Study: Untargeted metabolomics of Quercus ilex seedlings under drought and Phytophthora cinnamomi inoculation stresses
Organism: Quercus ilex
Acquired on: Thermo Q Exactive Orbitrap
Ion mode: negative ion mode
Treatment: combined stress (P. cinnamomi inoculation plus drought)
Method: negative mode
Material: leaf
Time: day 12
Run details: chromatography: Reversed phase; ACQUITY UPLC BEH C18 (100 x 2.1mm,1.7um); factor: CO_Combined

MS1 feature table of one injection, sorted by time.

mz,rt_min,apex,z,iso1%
415.1972,6.57,2.4e6,1,24
512.2034,6.57,1.4e6,1,22
813.2970,6.57,1.2e6,-,-
407.1710,6.58,1.5e6,1,27
243.1236,6.58,9.6e5,-,-
489.0676,6.58,8.4e5,1,29
543.2079,6.58,3.7e6,1,28
585.2342,6.58,1.7e6,1,31
459.1382,6.58,8.6e5,1,24
489.2681,6.59,5.5e6,1,22
315.1448,6.59,3.0e6,1,13
387.1447,6.59,1.9e6,1,23
511.2391,6.59,1.8e6,1,28
565.2497,6.59,1.1e6,1,29
507.2262,6.59,1.0e6,1,31
435.2233,6.59,1.0e6,1,30
487.1824,6.59,9.9e5,1,23
501.1381,6.59,9.6e5,1,25
539.2131,6.59,9.1e5,1,35
639.2276,6.59,8.8e5,1,30
271.0611,6.59,8.1e5,-,-
601.2499,6.59,1.6e6,1,27
319.0772,6.59,1.3e6,1,16
485.1664,6.60,2.7e6,1,25
78.9590,6.60,2.3e6,-,-
531.1713,6.60,8.8e5,1,28
411.2517,6.60,8.2e5,-,-
216.9283,6.60,7.7e5,-,-
685.2499,6.60,4.0e6,1,37
557.2236,6.60,3.1e6,1,34
547.2393,6.60,2.1e6,1,33
555.2448,6.61,5.0e6,1,29
623.2324,6.61,2.3e6,1,33
91.0036,6.61,5.3e6,-,-
559.2179,6.61,4.5e6,1,32
615.2447,6.61,2.2e6,1,31
199.0975,6.61,1.9e6,1,11
499.1820,6.61,1.6e6,1,32
475.1812,6.61,1.1e6,1,36
487.1457,6.62,6.3e6,1,25
110.9757,6.62,3.0e6,-,-
573.2173,6.62,2.3e6,1,27
535.2391,6.62,1.1e6,1,31
431.1557,6.62,6.8e6,1,19
545.1868,6.62,1.6e6,1,29
585.2551,6.62,1.5e6,1,24
715.2599,6.63,8.7e5,1,43
453.1380,6.63,7.8e5,1,28
112.9818,6.63,2.6e6,-,-
397.1137,6.64,3.1e6,1,22
112.9817,6.64,2.6e6,-,-
227.0712,6.64,2.3e6,1,14
575.2323,6.64,1.5e6,1,27
289.1656,6.64,1.0e6,1,15
455.2134,6.64,3.3e6,1,21
327.2287,6.64,1.4e6,1,20
232.9443,6.64,1.2e6,-,-
449.2028,6.65,2.0e6,1,25
597.1795,6.65,1.8e6,1,25
461.2029,6.65,1.6e6,1,25
254.9263,6.65,8.4e5,-,-
529.1921,6.65,4.3e6,1,27
597.1248,6.65,2.1e6,1,31
445.2442,6.65,9.7e5,1,30
537.2184,6.65,8.9e5,1,35
581.1857,6.66,1.3e6,1,32
467.1920,6.66,1.2e6,1,26
513.2315,6.66,9.4e5,1,32
585.2340,6.67,6.2e6,1,36
723.1174,6.67,1.5e6,-,-
527.2127,6.67,1.0e6,1,29
555.2278,6.67,9.8e5,1,24
431.0981,6.67,8.3e5,1,22
513.1972,6.67,1.7e6,1,29
637.2110,6.67,1.1e6,1,28
557.0909,6.67,1.0e6,1,27
525.2546,6.67,9.8e5,-,-
432.1955,6.67,7.8e5,-,-
433.2079,6.68,2.0e6,1,22
551.2131,6.68,1.2e6,1,35
559.2015,6.68,1.2e6,1,29
603.0966,6.68,7.9e5,1,30
505.2083,6.68,6.0e6,1,30
551.2707,6.68,2.0e6,1,29
543.2056,6.68,1.5e6,1,26
543.1717,6.68,1.2e6,1,30
375.2748,6.68,8.5e5,1,28
619.2006,6.69,1.9e6,1,33
567.1139,6.69,1.5e6,-,-
511.1451,6.69,1.2e6,1,34
457.1715,6.69,2.8e6,1,25
601.2132,6.69,1.1e6,1,27
589.2500,6.70,6.2e6,1,31
657.2376,6.70,1.7e6,1,33
565.2497,6.70,1.5e6,1,35
529.1553,6.70,8.8e5,1,27
543.2434,6.70,8.0e5,1,34
245.1393,6.70,2.1e6,1,18
565.1531,6.70,1.0e6,-,-
130.9440,6.71,6.3e6,-,-
319.0561,6.71,3.1e6,1,10
393.1765,6.71,2.9e6,1,21
627.1354,6.71,1.6e6,1,36
443.1666,6.71,1.0e6,-,-
341.0380,6.71,9.1e5,-,-
297.0742,6.71,5.7e6,1,11
112.9817,6.71,3.1e6,-,-
110.9757,6.71,3.0e6,-,-
263.1287,6.71,2.9e6,1,17
421.1844,6.71,1.6e6,1,28
267.0849,6.71,1.5e6,1,12
213.1131,6.71,1.1e6,-,-
137.0970,6.71,9.6e5,-,-
557.2236,6.71,9.3e5,1,32
265.1056,6.72,3.4e6,1,14
112.9818,6.72,3.0e6,-,-
289.0665,6.72,2.9e6,1,13
461.1641,6.72,2.7e6,1,22
341.1003,6.72,1.6e6,1,17
283.0498,6.72,1.4e6,-,-
313.0903,6.72,1.2e6,-,-
357.1167,6.72,9.3e5,-,-
225.0741,6.72,8.6e5,-,-
429.1764,6.72,6.8e6,1,23
347.1709,6.73,4.2e6,1,18
573.2340,6.73,1.4e6,1,29
547.2393,6.73,5.2e6,1,30
569.2226,6.73,9.2e5,-,-
577.2863,6.74,7.0e6,1,25
130.9440,6.74,6.4e6,-,-
509.2234,6.74,5.5e6,1,23
421.2807,6.74,3.4e6,1,24
489.2681,6.74,2.7e6,-,-
645.2740,6.74,1.4e6,1,40
503.1770,6.74,1.4e6,1,29
577.2114,6.74,1.1e6,1,30
483.2447,6.74,9.2e5,-,-
445.2443,6.74,8.8e5,1,22
519.1141,6.74,8.2e5,1,37
110.9757,6.75,3.1e6,-,-
415.1973,6.75,1.7e6,1,19
384.9351,6.75,5.0e6,1,6
531.2066,6.75,1.2e6,-,-
507.1637,6.75,1.1e6,1,23
597.1248,6.75,9.6e5,-,-
585.2338,6.76,4.6e6,1,39
495.1623,6.76,2.1e6,1,28
525.2338,6.76,1.2e6,1,30
520.9096,6.76,9.8e5,-,-
621.2162,6.77,5.5e6,1,30
569.1639,6.77,2.7e6,1,24
471.1871,6.77,2.3e6,1,25
463.2186,6.77,2.0e6,1,23
341.1238,6.77,1.7e6,1,19
455.1709,6.77,1.4e6,1,34
581.1871,6.77,1.2e6,1,27
485.1642,6.77,9.1e5,-,-
605.2008,6.77,8.6e5,1,31
539.1747,6.77,7.9e5,-,-
535.2392,6.77,1.9e6,1,33
509.2027,6.77,1.2e6,1,30
461.2392,6.77,1.1e6,1,30
598.4184,6.77,8.2e5,1,42
511.2392,6.78,4.8e6,1,27
92.9553,6.78,2.2e6,-,-
579.2269,6.78,1.8e6,1,29
584.2429,6.78,1.2e6,-,-
643.2388,6.78,1.1e6,1,37
471.1663,6.78,7.7e5,1,22
91.0036,6.79,5.1e6,-,-
651.2268,6.79,1.1e6,1,39
423.2963,6.79,7.4e6,1,24
827.5611,6.79,4.3e6,-,-
293.0490,6.79,2.2e6,1,11
461.1641,6.79,2.2e6,-,-
790.5769,6.79,1.6e6,1,44
972.5621,6.79,8.5e5,-,-
888.5581,6.80,6.6e6,1,46
445.1690,6.80,4.3e6,1,21
317.1603,6.80,4.0e6,1,18
583.2394,6.80,4.0e6,-,-
908.5172,6.80,2.6e6,1,60
93.0687,6.80,1.8e6,-,-
93.0669,6.80,1.5e6,-,-
387.1659,6.80,1.4e6,-,-
509.1652,6.80,8.8e5,1,38
377.1815,6.80,5.5e6,1,20
91.0036,6.80,5.1e6,-,-
713.2659,6.80,1.5e6,1,46
92.9557,6.81,3.5e6,-,-
853.5767,6.81,2.2e6,1,54
511.2182,6.81,1.5e6,1,26
922.5326,6.81,4.1e6,1,60
828.5566,6.81,3.4e6,1,44
589.2494,6.81,2.5e6,1,34
152.9780,6.81,2.2e6,-,-
495.1871,6.81,2.2e6,1,22
330.0405,6.81,1.2e6,-,-
902.5643,6.81,9.9e5,1,59
248.9738,6.81,8.0e5,-,-
